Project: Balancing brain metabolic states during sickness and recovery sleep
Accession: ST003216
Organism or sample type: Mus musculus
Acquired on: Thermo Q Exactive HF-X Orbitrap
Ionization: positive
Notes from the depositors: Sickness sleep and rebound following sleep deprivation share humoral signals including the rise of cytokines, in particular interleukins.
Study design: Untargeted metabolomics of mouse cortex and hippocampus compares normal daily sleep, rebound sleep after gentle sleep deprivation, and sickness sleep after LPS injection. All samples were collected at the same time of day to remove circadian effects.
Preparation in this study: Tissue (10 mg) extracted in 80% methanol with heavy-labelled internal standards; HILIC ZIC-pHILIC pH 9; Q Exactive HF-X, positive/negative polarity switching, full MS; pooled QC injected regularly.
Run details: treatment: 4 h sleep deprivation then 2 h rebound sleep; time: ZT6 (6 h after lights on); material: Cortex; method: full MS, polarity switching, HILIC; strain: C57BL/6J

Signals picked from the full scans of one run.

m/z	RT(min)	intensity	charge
104.0705	3.48	8.4e6	-
124.0869	3.52	8.8e6	-
114.0913	3.57	8.2e6	-
104.0705	3.68	8.8e6	-
114.0913	3.68	8.7e6	-
88.0756	3.68	7.1e6	-
104.0705	3.78	7.9e6	-
136.0617	4.00	1.2e8	-
141.0657	4.00	1.2e7	1
124.0869	4.00	1.1e7	-
128.1069	4.00	1.0e7	-
88.0756	4.00	7.5e6	-
268.1036	4.06	7.9e8	1
212.0949	4.06	6.1e7	-
269.1015	4.06	1.3e7	1
479.1911	4.06	9.6e6	1
67.0247	4.06	8.1e6	-
114.0661	4.06	6.6e6	-
136.0617	4.08	1.4e8	1
124.0868	4.13	1.1e7	-
88.0756	4.15	7.5e6	-
128.1069	4.17	9.9e6	-
114.0661	4.24	5.8e7	-
137.0807	4.24	7.8e6	-
124.0869	4.28	1.0e7	-
114.0661	4.32	7.6e7	1
137.0808	4.32	2.2e7	-
88.0756	4.32	6.9e6	-
317.0992	4.34	9.5e6	1
114.0662	4.36	8.1e7	1
104.0705	4.38	7.0e6	-
137.0808	4.40	6.1e7	-
119.0702	4.40	9.8e6	-
101.0597	4.41	1.3e7	-
281.1398	4.41	8.4e6	-
83.0491	4.41	6.7e6	-
104.0705	4.45	9.4e6	-
88.0756	4.45	6.7e6	-
154.1073	4.47	2.8e7	-
124.0869	4.47	1.0e7	-
137.0808	4.51	1.6e8	-
83.0491	4.51	1.4e7	-
154.1073	4.53	4.8e7	-
104.0705	4.53	1.2e7	-
101.0596	4.55	3.7e7	-
124.0869	4.58	9.9e6	-
119.0702	4.60	4.0e7	1
138.0841	4.60	1.4e7	1
71.0491	4.60	1.3e7	-
137.0808	4.62	2.4e8	1
154.1073	4.62	7.0e7	1
83.0491	4.62	2.2e7	1
101.0597	4.66	4.1e7	1
124.0869	4.66	1.0e7	-
281.1399	4.68	2.8e7	1
298.1664	4.68	7.2e6	-
280.1435	4.68	6.8e6	1
101.0597	4.69	3.3e7	-
101.0597	4.75	2.3e7	-
114.0913	4.77	8.2e6	-
88.0756	4.81	6.8e6	-
197.1131	4.83	7.0e6	1
121.0719	4.84	2.5e7	-
121.0720	4.86	3.8e7	-
137.0457	4.90	1.1e7	-
121.0719	5.00	8.0e7	1
137.0457	5.03	3.4e7	-
137.0457	5.09	5.3e7	1
129.1045	5.09	1.5e7	-
120.0808	5.09	1.5e7	-
124.0868	5.09	1.1e7	-
88.0756	5.09	6.7e6	-
114.0913	5.13	8.3e6	-
129.1046	5.16	2.8e7	-
137.0458	5.18	5.3e7	-
120.0808	5.18	3.0e7	1
166.0862	5.20	7.2e7	1
124.0869	5.22	1.2e7	-
176.1134	5.24	8.8e7	-
129.1046	5.24	3.3e7	-
120.0808	5.24	3.1e7	1
128.1069	5.24	1.0e7	1
114.0913	5.26	9.3e6	-
88.0757	5.28	8.4e6	-
88.0756	5.33	1.0e7	1
104.0705	5.37	9.0e6	-
88.0756	5.39	1.1e7	-
219.0974	5.41	6.7e6	-
204.1230	5.56	3.0e7	-
118.0861	5.67	1.2e7	-
189.0869	5.69	1.0e7	-
204.1229	5.75	9.7e7	-
212.0949	5.75	7.5e7	-
132.1018	5.75	1.4e7	-
104.0705	5.75	1.4e7	-
124.0868	5.77	8.7e6	-
118.0862	5.79	2.3e7	-
128.1068	5.79	7.5e6	-
88.0756	5.83	7.5e6	-
118.0861	5.84	4.2e7	1
114.0913	5.90	9.1e6	-
194.0844	5.90	7.7e6	-
88.0756	5.90	7.6e6	-
132.1018	5.92	1.0e8	1
86.0963	5.94	1.1e7	-
118.0862	5.98	8.6e7	1
124.0869	5.98	8.0e6	-
132.1019	6.00	1.1e8	1
139.1190	6.00	6.2e7	1
86.0964	6.00	1.4e7	1
171.1127	6.00	9.1e6	-
92.1102	6.00	8.7e6	-
133.1052	6.00	7.1e6	1
204.1229	6.03	3.8e8	1
118.0862	6.03	9.7e7	-
114.0913	6.03	8.8e6	-
162.0760	6.07	2.5e7	1
88.0756	6.07	8.3e6	-
104.0705	6.09	1.6e7	-
124.0869	6.09	8.1e6	-
118.0862	6.11	6.2e7	-
114.0913	6.15	9.3e6	-
118.0862	6.16	3.8e7	-
104.0705	6.16	1.6e7	-
88.0756	6.16	7.7e6	-
128.1069	6.16	7.6e6	-
124.0869	6.24	7.5e6	-
137.0457	6.28	1.2e8	-
137.0457	6.30	1.3e8	-
139.1189	6.30	5.9e7	-
269.0876	6.30	3.6e7	1
86.0963	6.30	1.3e7	1
149.0233	6.31	7.0e6	-
132.1018	6.35	6.4e7	-
139.1189	6.35	6.3e7	1
92.1101	6.37	1.4e7	-
156.0720	6.39	3.5e7	-
150.0582	6.41	5.6e7	-
104.0706	6.43	1.7e7	-
194.0845	6.45	1.1e7	-
171.1127	6.47	9.3e6	-
104.0705	6.48	1.7e7	-
248.1490	6.48	6.4e6	1
156.0720	6.50	9.3e7	-
133.0317	6.50	1.4e7	1
138.0488	6.50	1.4e7	-
114.0913	6.50	9.9e6	-
88.0756	6.50	7.7e6	-
150.0583	6.52	9.5e7	1
104.0706	6.54	1.8e7	-
138.0548	6.54	1.2e7	1
224.1126	6.62	6.7e6	-
104.0705	6.69	1.7e7	-
112.0505	6.82	1.8e7	1
205.0971	6.84	2.5e7	1
104.0705	6.84	1.8e7	-
112.0505	6.86	2.5e7	1
188.0706	6.86	2.2e7	1
244.0927	6.86	2.0e7	1
112.0505	6.88	2.4e7	1
118.0862	6.94	1.2e7	-
118.0862	6.99	2.6e7	-
214.0907	7.01	6.5e6	-
118.0862	7.03	5.2e7	-
104.0705	7.05	1.7e7	-
88.0756	7.05	7.3e6	-
130.0862	7.05	6.5e6	-
319.1132	7.07	6.9e6	1
118.0861	7.09	1.2e8	1
104.0705	7.09	1.8e7	-
124.0999	7.10	5.1e7	-
72.0807	7.12	1.4e7	1
88.0756	7.12	7.9e6	-
77.0911	7.12	7.2e6	-
212.0949	7.14	1.7e8	-
124.1000	7.14	5.2e7	-
214.0906	7.14	7.8e6	-
130.0862	7.16	2.0e7	1
194.0844	7.16	1.2e7	-
171.1126	7.16	9.0e6	-
116.0705	7.18	1.1e7	-
104.0704	7.20	2.3e7	-
116.0704	7.27	4.0e8	-
149.0233	7.27	7.4e6	-
70.0650	7.29	9.5e6	-
122.0841	7.31	1.6e8	1
118.0860	7.33	9.5e6	-
70.0650	7.35	1.2e7	1
116.0704	7.37	4.4e8	1
122.0841	7.37	2.2e8	1
170.0922	7.42	8.2e6	1
117.0739	7.46	1.1e7	-
118.0861	7.48	9.7e6	-
146.0810	7.48	8.1e6	1
171.1126	7.48	8.0e6	-
114.0913	7.50	9.5e6	-
146.0811	7.52	8.2e6	1
104.0705	7.57	2.8e7	-
152.0566	7.59	1.8e7	1
284.0985	7.59	1.6e7	1
88.0756	7.59	8.2e6	-
163.1157	7.63	3.7e7	1
183.0844	7.65	6.7e6	-
162.1123	7.69	7.1e8	1
165.0545	7.69	1.3e7	-
114.0913	7.69	1.0e7	-
247.0575	7.71	1.2e7	1
138.0823	7.71	7.2e6	1
182.0811	7.72	9.5e7	1
146.1175	7.72	7.8e7	-
184.0878	7.72	4.0e7	1
104.0705	7.72	2.3e7	-
136.0757	7.72	1.8e7	1
174.0847	7.72	1.0e7	-
192.1082	7.74	7.1e7	1
163.1157	7.74	4.2e7	-
161.0921	7.74	3.9e7	1
165.0545	7.74	1.5e7	1
145.0995	7.74	1.2e7	1
212.0949	7.76	1.7e8	1
160.1332	7.76	4.1e7	1
104.0705	7.78	2.5e7	-
146.1175	7.80	7.8e7	1
104.0705	7.82	2.5e7	-
88.0756	7.82	8.5e6	-
104.0705	7.86	2.7e7	-
114.0913	7.86	1.0e7	-
104.0705	7.91	2.8e7	-
88.0756	7.93	7.7e6	-
104.0705	7.99	3.4e7	-
118.0862	7.99	1.0e7	-
274.0917	7.99	1.0e7	-
175.1077	8.01	2.8e7	1
122.0811	8.06	1.0e7	1
310.1128	8.08	3.5e7	1
274.0918	8.08	2.5e7	1
292.1023	8.10	1.3e7	1
332.0947	8.10	9.3e6	1
114.0913	8.12	9.9e6	-
349.1172	8.18	8.6e6	1
104.0706	8.21	2.7e7	-
192.0502	8.23	7.2e6	1
104.0705	8.27	3.3e7	1
162.1124	8.27	1.5e7	-
194.0845	8.27	8.6e6	-
171.1127	8.27	8.3e6	-
120.0654	8.31	9.7e7	-
125.0759	8.31	1.7e7	-
114.0913	8.31	9.5e6	-
177.0393	8.31	7.9e6	-
102.0549	8.33	1.7e7	-
88.0756	8.33	8.1e6	-
214.0906	8.33	7.6e6	1
126.0219	8.34	1.8e7	-
102.0549	8.38	2.1e7	1
121.0687	8.38	9.1e6	1
74.0600	8.38	8.3e6	1
120.0654	8.40	1.9e8	1
125.0759	8.40	4.6e7	-
177.0393	8.40	9.5e6	1
104.0705	8.42	2.4e7	-
88.0756	8.42	8.8e6	-
194.0844	8.44	6.8e6	-
170.0575	8.46	8.3e6	-
104.1069	8.48	3.0e7	-
191.1024	8.48	7.8e6	-
126.0218	8.51	1.1e9	1
104.1069	8.53	6.8e7	-
143.0484	8.53	4.0e7	1
132.0766	8.53	1.9e7	-
167.0484	8.53	1.5e7	1
259.1072	8.53	9.3e6	-
127.0212	8.53	7.3e6	-
126.0218	8.55	1.1e9	1
251.0364	8.55	1.4e8	1
127.0251	8.55	2.4e7	-
501.0651	8.55	1.3e7	1
376.0506	8.55	1.1e7	1
626.0794	8.55	9.0e6	1
258.1097	8.57	3.6e9	1
184.0732	8.57	3.2e7	-
284.1061	8.57	1.4e7	1
262.1025	8.59	1.9e7	-
362.0831	8.59	1.4e7	1
124.9998	8.59	9.7e6	1
126.0192	8.59	8.3e6	-
515.2122	8.59	7.1e6	-
258.1178	8.60	2.6e7	-
132.0767	8.62	1.5e9	-
133.0737	8.62	1.4e7	-
258.0993	8.62	1.3e7	-
389.1789	8.64	1.3e7	-
133.0800	8.70	2.9e8	-
90.0549	8.70	7.7e7	1
133.0737	8.70	7.6e7	-
132.0713	8.70	1.6e7	-
132.0818	8.70	1.6e7	-
132.0794	8.72	6.8e7	-
132.0742	8.72	6.0e7	-
132.0682	8.72	1.7e7	-
132.0701	8.72	1.0e7	-
132.0863	8.72	9.4e6	-
132.0726	8.73	2.0e7	-
132.0830	8.73	9.0e6	-
133.0798	8.75	3.6e8	1
263.1458	8.75	2.2e8	1
114.0661	8.75	2.8e7	1
132.0765	8.77	7.3e9	1
348.0698	8.77	1.8e8	1
479.1390	8.77	7.0e6	-
132.0640	8.81	5.5e7	-
136.0616	8.83	8.2e6	-
132.0766	8.85	5.5e9	1
147.0763	8.88	2.4e8	-
130.0499	8.88	8.8e7	-
217.1293	8.88	1.1e7	-
83.0603	8.88	6.4e6	-
129.0658	8.90	9.6e7	1
84.0443	8.92	7.9e7	-
333.0631	8.92	1.0e7	2
308.0906	8.94	5.4e8	1
664.1154	8.94	5.9e7	1
332.5613	8.94	5.4e7	1
101.0709	8.94	1.3e7	-
147.0726	8.94	1.0e7	-
179.0483	8.94	9.4e6	-
123.0552	8.94	7.5e6	-
615.1739	8.94	6.7e6	1
147.0624	8.96	1.7e7	-
130.0375	8.96	7.7e6	-
130.0465	8.96	7.1e6	-
84.0443	8.98	1.8e8	-
148.0602	8.98	1.0e8	-
130.0616	8.98	7.7e6	-
130.0523	8.98	7.6e6	-
147.0763	9.00	2.4e9	1
148.0794	9.00	1.4e8	1
101.0709	9.00	2.1e7	1
171.0762	9.00	1.7e7	1
293.1450	9.01	9.9e6	1
130.0498	9.03	1.1e9	1
148.0602	9.03	8.2e8	-
147.0897	9.03	1.3e7	1
130.0498	9.05	1.1e9	1
84.0443	9.05	2.3e8	1
104.0705	9.05	9.4e7	-
147.0914	9.05	1.5e7	1
87.0440	9.05	1.1e7	-
212.0949	9.07	5.0e7	1
190.0708	9.07	1.2e7	1
146.0925	9.07	1.1e7	1
147.0811	9.07	6.7e6	-
84.0443	9.09	2.3e8	-
184.0730	9.09	1.7e7	-
133.0606	9.09	7.6e6	-
149.0810	9.09	6.5e6	-
148.0602	9.11	1.3e9	1
86.0599	9.11	9.4e7	-
102.0549	9.11	4.8e7	1
104.0705	9.12	8.6e8	-
84.0443	9.12	1.3e8	-
212.0948	9.12	6.2e7	1
69.0334	9.12	1.2e7	1
87.0439	9.14	1.2e8	1
104.0704	9.16	1.0e9	1
86.0599	9.16	1.5e8	1
184.0731	9.18	7.6e8	-
69.0335	9.18	1.6e7	1
104.0617	9.20	9.1e6	-
90.0549	9.20	8.0e6	-
148.0604	9.22	2.2e8	-
146.1175	9.22	1.8e8	1
86.0599	9.22	1.3e8	1
176.1028	9.22	1.3e7	-
184.0933	9.22	6.9e6	-
104.0705	9.24	7.1e8	-
87.0440	9.24	1.4e8	-
158.1538	9.24	6.2e7	1
367.1387	9.24	2.8e7	1
88.0392	9.24	8.6e6	-
216.0628	9.24	8.5e6	-
184.0732	9.26	1.0e9	1
146.1175	9.26	2.0e8	1
86.0599	9.26	1.3e8	-
185.0765	9.26	5.5e7	1
104.0705	9.27	4.8e8	-
74.0235	9.27	7.7e6	-
116.0341	9.29	1.4e7	1
134.0446	9.31	4.4e8	1
106.0498	9.31	8.6e7	-
176.0552	9.33	1.2e9	1
158.0447	9.33	2.3e8	1
88.0392	9.33	8.6e7	1
162.0759	9.33	2.9e7	1
227.1135	9.33	2.1e7	-
262.0503	9.33	7.0e6	1
216.0629	9.35	1.1e8	1
116.0341	9.35	1.9e7	1
281.0975	9.35	1.4e7	1
74.0235	9.35	1.3e7	-
